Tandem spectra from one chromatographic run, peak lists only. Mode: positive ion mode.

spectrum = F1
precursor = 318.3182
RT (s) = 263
Mass  abundance %
107.0462  70
107.9677  70
109.0653  70
113.0967  78
136.0270  74
149.0562  93
155.1056  74
161.0269  78
168.0936  74
176.1503  85
199.1528  78
208.0228  82
215.7904  82
225.1030  85
254.2151  82
255.2082  78
260.1228  78
265.0844  85
272.1584  74
301.1756  74
316.2818  100
316.3289  74
END

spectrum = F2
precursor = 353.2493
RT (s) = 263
Mass  abundance %
97.0553  17
103.0545  16
124.0194  18
133.1003  21
145.0504  21
157.0654  17
161.0975  17
165.1220  17
207.0719  20
221.1503  18
279.1130  20
293.1764  35
313.3269  19
315.2019  17
317.1640  17
319.1925  14
351.2133  100
END

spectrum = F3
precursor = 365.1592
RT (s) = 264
Mass  abundance %
109.0617  52
143.0817  43
163.0693  50
165.0734  66
213.0886  48
227.1779  52
237.1101  55
263.1264  43
269.1264  50
271.1721  59
332.1984  48
347.1770  52
348.1408  43
361.1829  30
362.3191  100
362.4215  70
363.1716  36
363.2032  70
363.2523  43
363.3494  43
END

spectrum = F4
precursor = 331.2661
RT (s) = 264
Mass  abundance %
105.0326  19
113.0945  18
122.1051  14
139.1128  19
149.0596  100
149.0948  13
151.1100  12
157.1241  23
165.1286  14
167.1042  17
169.1200  11
183.1427  12
185.1168  23
203.1290  28
277.2166  22
278.2159  14
293.2124  24
295.2261  93
296.2302  24
297.2357  18
311.2171  10
329.1750  11
END

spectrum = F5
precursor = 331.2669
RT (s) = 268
Mass  abundance %
93.0700  8
105.0322  24
113.0975  19
127.1093  9
131.0895  14
149.0587  77
151.1121  22
165.1265  22
185.1161  35
186.1233  12
189.1111  11
201.1509  8
209.0477  8
211.1328  12
241.1918  8
277.1824  19
277.2163  51
278.2162  17
288.2452  9
295.2251  100
296.2307  17
313.2366  15
END

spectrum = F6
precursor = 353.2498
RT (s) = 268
Mass  abundance %
85.0108  18
131.1054  20
138.9361  18
156.0777  17
195.1163  17
211.1081  17
235.0572  17
282.1570  18
291.1102  18
296.3028  16
318.2518  25
334.2997  19
335.1472  19
349.2061  18
351.0724  17
351.1714  11
351.2127  100
END

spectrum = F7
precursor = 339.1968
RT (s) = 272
Mass  abundance %
107.0833  6
147.1243  10
163.0803  6
164.1374  8
167.0719  10
167.1053  8
177.0936  6
242.1110  6
279.1164  7
283.1903  4
306.1994  7
323.2226  6
330.1868  8
337.0610  6
337.1031  100
337.1984  15
337.2381  8
END

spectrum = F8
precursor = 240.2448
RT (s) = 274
Mass  abundance %
95.0854  15
99.0812  17
105.0325  30
109.1021  25
111.1159  21
113.0629  16
125.0934  16
160.0847  19
163.0764  100
164.0800  30
167.1078  15
179.1606  17
180.0879  14
181.0898  14
183.1100  14
187.0589  19
187.0942  17
195.1109  16
195.9699  16
204.1584  23
216.1147  20
237.0917  19
END

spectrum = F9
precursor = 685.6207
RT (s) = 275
Mass  abundance %
90.9590  8
104.0519  8
124.0748  9
133.0637  9
133.0833  9
141.0982  8
192.1398  8
210.1186  8
223.1239  8
236.8806  9
240.2314  100
241.2342  33
254.1507  8
275.1415  9
299.8213  8
323.1404  8
343.2948  72
344.2962  17
365.2717  9
367.2978  10
488.3049  9
644.8481  8
END

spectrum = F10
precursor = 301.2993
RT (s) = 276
Mass  abundance %
240.2322  100
241.2345  24
258.2525  4
END

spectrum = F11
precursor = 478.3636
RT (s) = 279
Mass  abundance %
105.0296  17
112.0420  16
116.0633  16
123.1111  19
129.0556  16
133.0888  15
139.1096  17
195.0747  15
207.1319  17
209.1167  15
247.1702  17
282.2138  17
298.2772  28
299.2671  17
316.2851  100
317.2919  33
371.0909  17
374.2188  17
387.2099  19
459.2768  18
471.2821  16
475.2742  16
END

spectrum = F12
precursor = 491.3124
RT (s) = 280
Mass  abundance %
101.0581  5
108.0903  5
111.0439  16
129.0550  5
149.0962  4
155.1057  4
201.1116  26
202.1117  9
245.1428  10
261.1564  4
269.1396  4
273.1691  100
274.1720  20
285.1439  4
351.2676  4
401.2162  78
402.2193  17
434.0786  4
454.2546  6
473.2730  46
474.2812  21
475.2750  4
END

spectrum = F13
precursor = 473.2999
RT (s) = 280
Mass  abundance %
111.0445  100
116.0633  22
119.0878  19
147.0471  19
165.1297  23
175.1438  23
178.0792  20
180.1386  19
182.0998  20
191.1049  21
201.1134  23
202.1143  31
214.1289  21
245.1373  36
261.1124  32
267.1666  21
277.1469  21
338.1093  26
368.7776  22
401.2183  64
453.9982  21
471.2849  23
END

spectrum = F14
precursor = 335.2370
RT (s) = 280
Mass  abundance %
91.0557  51
97.9899  44
149.0605  30
150.0646  49
183.1360  49
211.1058  44
222.0767  56
245.1833  47
273.1827  44
279.0632  44
291.7179  49
317.2117  33
318.1137  47
332.3134  65
333.1683  53
333.1984  63
333.3164  100
END

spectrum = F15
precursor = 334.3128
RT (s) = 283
Mass  abundance %
93.9738  16
107.0421  18
111.0426  16
149.0258  20
149.0611  100
149.1375  18
150.0604  20
150.0810  17
160.1250  16
161.1026  16
209.0737  18
277.2164  17
282.0403  20
283.0864  17
286.0521  22
298.2743  34
310.0452  29
310.0802  19
316.2876  70
317.2868  22
319.0861  17
332.3171  70
END

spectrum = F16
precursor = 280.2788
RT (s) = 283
Mass  abundance %
106.0653  37
107.0730  26
110.0580  23
123.0648  29
126.0893  26
139.1167  23
150.0299  25
161.0976  23
169.9210  25
204.1840  24
218.1962  29
235.1427  24
247.1329  27
249.2345  27
250.2536  49
257.0984  24
262.2527  38
263.0717  27
264.1950  25
266.2089  26
278.1274  30
278.2497  100
END

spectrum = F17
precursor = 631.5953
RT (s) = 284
Mass  abundance %
109.0861  4
146.0915  4
154.1203  7
181.1272  4
182.1293  5
214.2171  5
248.0839  5
250.2496  6
261.2390  5
280.2661  18
281.2638  10
298.2749  14
299.2783  6
316.2845  100
317.2888  26
318.2885  5
349.2026  6
393.2307  7
554.2867  5
586.3566  17
587.3584  9
629.3611  9
END

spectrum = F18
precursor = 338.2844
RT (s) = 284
Mass  abundance %
105.0338  51
107.0565  54
129.0692  65
132.0017  57
155.1428  51
165.0913  62
168.1401  59
177.0909  100
187.1187  51
188.1181  54
191.1022  68
194.1595  54
199.1697  57
215.0696  68
231.1507  54
251.0740  54
257.2386  57
277.2213  54
279.2725  54
302.1045  59
336.2378  59
END

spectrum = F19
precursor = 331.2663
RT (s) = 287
Mass  abundance %
97.0657  9
105.0371  11
111.0823  9
113.0966  19
135.1125  11
139.1132  13
141.1311  9
149.0207  9
149.0592  100
150.0661  10
179.1425  10
183.1341  15
185.1154  25
196.0060  8
203.1272  12
210.0809  8
241.1867  9
277.2208  47
278.2192  9
295.2245  60
296.2305  25
329.1830  9
END

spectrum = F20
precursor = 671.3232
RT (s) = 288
Mass  abundance %
107.0842  91
156.0702  45
165.9660  45
171.1292  48
219.0619  57
223.0880  55
272.2567  48
301.0995  45
315.1559  55
330.1034  55
333.2057  100
335.2272  57
337.1014  52
411.1072  48
486.7811  52
539.2845  50
551.7523  50
662.4137  52
664.3801  57
668.3705  66
668.7502  52
669.3704  61
END

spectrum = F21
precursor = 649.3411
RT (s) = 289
Mass  abundance %
109.0674  25
111.0434  32
146.1059  26
155.0723  59
159.1164  24
171.1367  43
173.0791  27
177.1086  25
203.0802  25
209.0563  29
213.0450  24
221.0556  25
222.0500  24
337.1017  100
338.1052  27
520.3307  28
605.2704  31
607.3867  25
641.8804  42
645.8982  29
646.2216  27
646.2974  26
END

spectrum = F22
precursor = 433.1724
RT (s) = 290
Mass  abundance %
133.0843  100
150.0688  46
175.1017  52
181.0550  50
205.0855  48
215.0667  54
229.1661  48
244.1042  52
267.0302  54
289.0674  69
297.0392  48
308.1542  48
317.0622  65
324.1704  50
331.0853  50
341.0487  58
342.0838  54
345.0599  67
388.0724  58
403.0994  92
414.3509  48
418.1280  52
END

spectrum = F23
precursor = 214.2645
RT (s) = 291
Mass  abundance %
90.9040  42
128.0571  44
135.0826  38
193.0945  40
198.0994  38
212.2016  63
212.2328  100
END

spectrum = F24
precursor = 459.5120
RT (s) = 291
Mass  abundance %
126.0961  5
133.0981  4
160.1049  4
212.2365  7
230.2477  100
231.2467  22
233.1440  5
244.2068  4
306.2516  4
357.2662  4
END

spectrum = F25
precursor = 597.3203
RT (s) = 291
Mass  abundance %
107.0833  50
195.0832  59
197.0821  43
201.1020  45
211.0938  100
212.0800  43
226.2501  50
227.1398  48
228.1350  48
241.0728  45
262.1245  55
265.1492  45
288.2987  43
344.1573  45
391.2463  59
419.6614  50
453.2984  43
473.2397  48
507.8403  45
559.2994  32
595.3470  77
END

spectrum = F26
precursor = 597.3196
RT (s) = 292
Mass  abundance %
97.1024  52
107.0854  59
109.0260  45
109.0613  45
125.0974  50
132.0771  43
143.1104  48
149.0259  55
211.1025  43
212.1408  61
213.1117  48
215.1398  52
241.0759  43
261.1147  48
303.0903  45
349.2214  45
387.1907  45
389.2079  50
556.3439  80
559.2175  59
567.5654  59
595.3408  100
END

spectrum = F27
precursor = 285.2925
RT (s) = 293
Mass  abundance %
95.0484  24
95.0861  26
97.0651  49
102.0880  25
103.0747  100
111.1201  32
113.0228  30
114.0630  25
121.0988  58
125.1401  34
129.0806  24
131.1078  46
139.1108  25
143.1104  39
144.1110  31
163.0747  31
164.1527  26
191.1765  28
201.1759  55
204.1073  29
211.0072  26
248.2500  25
END

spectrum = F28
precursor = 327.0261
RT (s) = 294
Mass  abundance %
95.0879  8
97.1082  10
98.8854  8
98.9844  97
107.0804  9
121.1032  8
137.1321  9
167.1053  8
174.9919  88
176.9878  17
193.1939  9
251.0000  19
252.9971  10
267.2685  22
268.2739  12
275.2140  8
285.0835  9
285.2781  100
286.2867  9
293.2106  12
294.2517  9
303.2863  24
END

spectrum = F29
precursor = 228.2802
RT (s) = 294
Mass  abundance %
121.0682  54
143.0770  62
149.0631  82
158.9974  49
163.9427  54
165.1603  54
169.0436  54
209.1542  49
210.1214  69
212.2363  100
223.1179  67
END

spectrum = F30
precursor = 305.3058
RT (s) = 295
Mass  abundance %
155.1403  43
167.1105  40
191.1071  83
193.0917  51
205.1311  47
223.1239  43
229.1571  43
238.2534  85
240.2645  40
256.2639  38
268.2648  100
269.2652  28
285.2763  45
286.2725  32
289.1260  43
290.1885  51
303.1248  43
END

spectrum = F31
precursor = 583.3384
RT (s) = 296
Mass  abundance %
111.1159  53
121.0660  49
137.0585  49
185.0197  63
211.0966  56
215.1300  58
217.0627  53
223.1298  47
230.1423  47
232.1069  56
263.0845  49
300.0967  47
365.1633  53
371.2251  53
423.2080  51
428.1508  56
435.1978  51
543.3463  51
556.3014  51
559.9650  53
567.3188  56
581.3538  100
END

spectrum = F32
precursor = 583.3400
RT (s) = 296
Mass  abundance %
143.0461  62
171.1395  100
207.1263  68
244.0328  68
252.0705  62
261.1052  62
275.0722  65
309.1986  62
329.1688  65
337.1194  65
365.1405  65
385.8772  68
409.2111  62
415.2174  62
434.1781  65
470.2255  62
472.2799  68
521.1386  62
527.3817  74
551.3559  65
580.3287  94
581.3299  65
END

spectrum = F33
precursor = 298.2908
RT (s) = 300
Mass  abundance %
105.0306  5
139.1097  5
161.1304  4
163.0765  24
239.1590  5
239.2353  10
240.2372  6
250.2531  9
257.2479  27
258.2513  8
262.2512  5
275.2571  11
280.2633  100
281.2658  17
296.2876  5
END

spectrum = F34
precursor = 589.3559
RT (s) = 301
Mass  abundance %
97.1001  15
125.0976  15
157.0853  13
171.1040  11
213.1117  36
227.1280  100
228.1323  12
383.2059  45
384.2113  13
385.2108  13
397.2199  33
401.2182  77
402.2249  36
403.2339  14
415.2292  72
416.2388  18
535.2896  22
553.3025  69
554.3030  39
555.3012  12
571.3109  74
572.3128  18
END

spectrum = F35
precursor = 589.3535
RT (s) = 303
Mass  abundance %
97.0709  11
143.1102  15
189.1110  13
213.1110  18
227.1287  70
245.1320  13
247.0608  15
373.2271  14
383.2071  48
397.2227  20
399.2320  21
401.2164  100
402.2212  25
415.2346  47
416.2481  26
535.2795  23
553.3010  48
554.2991  23
555.3179  15
571.3138  63
572.3145  13
575.2923  15
END

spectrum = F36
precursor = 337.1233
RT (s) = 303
Mass  abundance %
150.0541  47
165.0248  53
171.1489  44
258.2503  42
267.0170  51
277.1433  44
283.1530  42
284.1978  49
306.1609  44
317.2205  49
335.1199  33
335.1832  29
335.2184  100
END

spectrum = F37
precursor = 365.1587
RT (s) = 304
Mass  abundance %
106.0365  46
110.9796  48
145.9929  39
155.0362  35
156.1696  35
194.0985  35
209.1224  35
213.1263  41
243.0888  28
271.0835  43
289.1021  39
345.3492  41
347.2247  24
363.1854  31
363.2101  100
END

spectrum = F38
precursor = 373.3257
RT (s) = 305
Mass  abundance %
105.0724  6
110.1059  8
111.0823  7
128.1470  8
146.0770  7
161.1353  8
167.1335  7
193.0861  6
195.0886  6
200.0544  6
203.0916  6
211.2121  7
254.2468  100
255.2521  22
257.2545  7
313.2226  7
349.1616  6
358.1233  6
362.1754  6
END

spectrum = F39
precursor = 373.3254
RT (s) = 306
Mass  abundance %
151.1130  6
164.1067  6
226.0974  6
239.1810  6
241.0139  7
243.0491  6
246.1429  6
250.1077  6
252.2945  7
254.2477  100
255.2506  18
256.2530  5
269.1836  7
284.1476  6
308.0668  6
313.2143  5
335.2346  7
337.2871  6
341.0548  7
371.1809  7
371.3029  5
END

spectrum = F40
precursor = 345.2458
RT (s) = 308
Mass  abundance %
105.0343  48
111.0440  36
113.0629  10
129.0528  40
143.1126  9
157.1202  9
163.0737  100
164.0788  20
181.1595  54
197.0987  11
199.1688  61
203.1199  9
225.0762  9
225.1537  11
307.2299  10
309.2051  12
310.2144  13
311.2203  11
313.2284  10
327.2151  16
328.2091  9
342.3728  14
END

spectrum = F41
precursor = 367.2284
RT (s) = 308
Mass  abundance %
125.0578  6
141.1312  7
147.0446  5
149.0961  5
173.1183  5
183.1019  5
189.0245  5
196.0562  5
221.1414  5
224.1346  6
237.2049  5
245.2299  5
267.1438  5
272.8804  5
308.1610  5
312.1034  5
332.1875  5
351.2191  5
354.1800  5
365.1352  100
365.2708  4
END

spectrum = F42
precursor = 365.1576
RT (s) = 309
Mass  abundance %
105.0318  50
107.0503  100
107.0873  76
151.0934  71
163.1124  68
173.1314  65
201.1244  62
205.1167  56
210.1703  59
211.0936  62
212.0914  74
301.2203  59
329.2180  68
344.8950  59
348.0480  56
349.2062  59
END

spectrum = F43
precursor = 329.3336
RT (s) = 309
Mass  abundance %
149.0588  6
268.2636  100
269.2684  17
277.2138  4
END

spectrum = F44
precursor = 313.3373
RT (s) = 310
Mass  abundance %
105.0325  25
107.0935  25
109.1047  24
139.1073  38
149.0594  76
151.0787  26
159.0349  26
163.0464  25
185.9971  21
203.1426  30
211.2034  24
235.1608  21
242.0583  25
249.1904  22
261.2241  24
268.2617  100
277.2144  38
280.2666  20
295.9333  24
297.2516  22
305.1633  25
311.2785  22
END

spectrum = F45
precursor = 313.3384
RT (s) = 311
Mass  abundance %
105.0333  56
106.0755  21
111.0823  20
123.1199  19
141.0958  24
147.1146  19
149.0282  27
149.0584  79
150.0615  22
151.1521  23
164.1169  20
190.1140  22
246.1212  20
268.2641  100
269.2617  20
271.2604  22
277.2123  24
279.2363  24
294.2791  20
295.2192  15
295.2771  21
311.2961  20
END

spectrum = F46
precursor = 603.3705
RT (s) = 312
Mass  abundance %
97.0995  5
107.0844  4
125.0968  16
135.0833  5
153.0913  6
227.1278  61
228.1295  8
245.1372  5
397.2218  54
398.2237  10
415.2322  100
416.2367  31
417.2342  6
549.3058  8
567.3165  43
568.3193  13
585.3286  40
586.3288  17
587.3320  6
END

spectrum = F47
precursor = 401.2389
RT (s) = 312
Mass  abundance %
101.0594  24
111.0442  38
124.9934  11
135.1172  14
147.0833  11
165.0927  15
183.1396  11
191.1090  11
195.1397  11
201.1123  100
201.1443  13
202.1155  23
224.8586  11
227.1247  11
251.1181  13
255.1531  34
256.1588  13
273.1722  20
315.6576  13
336.2840  13
383.0198  11
END

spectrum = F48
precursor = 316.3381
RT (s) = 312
Mass  abundance %
97.1004  24
105.0327  54
106.0856  24
134.0609  27
149.0582  100
150.0664  25
156.1523  25
166.9691  24
203.1229  28
209.1456  24
220.9996  20
221.0913  25
269.2621  20
270.2768  57
271.2867  29
280.2568  24
282.2771  16
300.2888  19
314.3346  19
END

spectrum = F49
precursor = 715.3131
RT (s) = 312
Mass  abundance %
117.0319  17
119.0835  9
135.0410  11
137.0608  25
145.0277  19
146.0305  18
149.0611  13
152.0800  8
163.0422  8
163.0795  8
170.2114  8
177.0542  100
178.0544  13
203.1078  18
205.0496  10
247.0573  15
265.0715  10
326.1494  12
327.1590  39
353.1029  10
521.2201  8
562.8055  9
END

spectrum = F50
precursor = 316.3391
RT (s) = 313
Mass  abundance %
101.0621  9
105.0331  11
106.0878  10
111.0782  10
135.1196  11
149.0594  100
150.0652  17
151.0226  9
169.1625  10
171.1127  10
172.1102  10
175.1122  10
180.0666  10
193.0862  10
207.0319  9
221.1681  10
273.2290  15
277.2164  9
279.2379  10
280.3068  10
297.1969  9
314.3304  12
END

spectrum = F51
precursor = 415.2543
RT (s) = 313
Mass  abundance %
91.0549  6
92.0563  11
105.0671  8
107.0865  13
119.0851  100
120.0912  20
121.0572  7
129.0571  10
135.0809  11
136.0827  6
145.1032  6
149.0234  7
191.1764  6
227.1269  9
227.1990  7
251.1258  9
271.2420  9
332.1260  6
401.2190  60
402.2150  8
413.1202  7
413.3432  6
END

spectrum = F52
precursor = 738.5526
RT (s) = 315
Mass  abundance %
278.2851  9
306.2790  9
308.2962  21
309.3022  4
326.3008  11
327.3083  5
344.3141  100
345.3186  35
346.3245  7
417.1909  4
END

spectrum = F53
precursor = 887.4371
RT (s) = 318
Mass  abundance %
107.0833  58
126.0872  58
159.9742  50
177.0884  58
211.1343  50
229.0729  53
283.1668  53
332.1805  68
342.7020  58
370.1727  68
388.1929  55
424.2273  61
451.2914  50
498.0448  71
570.2684  61
579.3248  50
646.1718  58
724.1546  61
745.2928  55
835.4543  63
867.4094  68
884.4398  100
END

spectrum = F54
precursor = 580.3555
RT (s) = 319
Mass  abundance %
107.0854  10
133.0935  9
151.0691  10
160.9942  9
165.0455  11
210.1417  9
220.0874  9
230.0157  10
266.2090  10
268.1328  10
325.2202  9
335.2183  25
336.2265  17
337.1049  100
337.2253  11
338.1074  18
339.1046  9
341.0918  9
419.2664  12
455.2532  9
546.3073  9
578.3372  10
END

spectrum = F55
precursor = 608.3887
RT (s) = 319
Mass  abundance %
121.0682  9
129.0896  8
168.1066  11
189.1121  10
193.0614  8
199.1682  7
213.0133  7
217.0950  9
223.9295  8
293.2155  8
305.0977  7
305.1949  7
359.2231  9
362.1115  7
365.1358  100
366.1392  26
443.2604  8
543.0407  8
571.3392  8
572.3500  11
583.5386  9
590.5377  7
END

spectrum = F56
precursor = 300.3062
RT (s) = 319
Mass  abundance %
95.0841  10
99.0417  7
105.0399  6
110.1060  6
117.0937  6
120.0628  6
131.0873  7
162.0934  7
165.1630  7
192.1674  7
211.1545  6
237.0796  6
240.2307  6
252.2668  9
253.1946  6
257.2474  24
258.2531  10
275.2544  7
280.2370  7
282.2783  100
283.2828  19
285.2713  6
END

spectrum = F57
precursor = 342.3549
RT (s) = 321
Mass  abundance %
105.0322  29
125.0944  12
149.1327  11
155.1032  22
163.0748  100
164.0759  20
171.0945  12
176.1504  12
188.0855  13
193.1221  10
203.1286  12
239.1074  10
240.2285  23
254.0916  12
260.1775  19
289.2579  11
309.7128  11
322.2119  15
323.8020  12
326.2636  14
340.2462  14
340.3583  22
END

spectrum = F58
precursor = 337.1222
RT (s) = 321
Mass  abundance %
107.0915  33
197.0124  32
233.1380  26
241.1222  29
243.2354  32
256.0157  26
261.0602  26
262.0151  38
262.2533  31
276.2574  26
291.1783  33
322.2389  29
335.1329  24
335.2170  100
END

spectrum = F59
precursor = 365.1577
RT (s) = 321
Mass  abundance %
117.0668  100
123.0450  70
123.1156  70
135.1127  78
139.1121  89
152.0751  85
193.1636  81
237.1010  70
245.0558  70
247.0017  70
283.1467  70
285.2884  85
349.2412  63
363.1513  74
363.2101  70
END

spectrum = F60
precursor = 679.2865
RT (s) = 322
Mass  abundance %
105.0685  5
173.1211  5
190.0757  5
197.1184  6
213.0249  5
227.0762  5
244.0919  5
245.0713  5
337.1052  56
338.1058  9
362.2817  5
365.1346  100
365.1971  7
366.1404  17
367.1444  7
407.2951  6
470.5318  6
491.9098  5
515.2238  5
527.2748  5
675.6149  5
677.3420  7
END

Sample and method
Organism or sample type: Homo sapiens
Mass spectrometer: maXis
Material: skin swab
Project: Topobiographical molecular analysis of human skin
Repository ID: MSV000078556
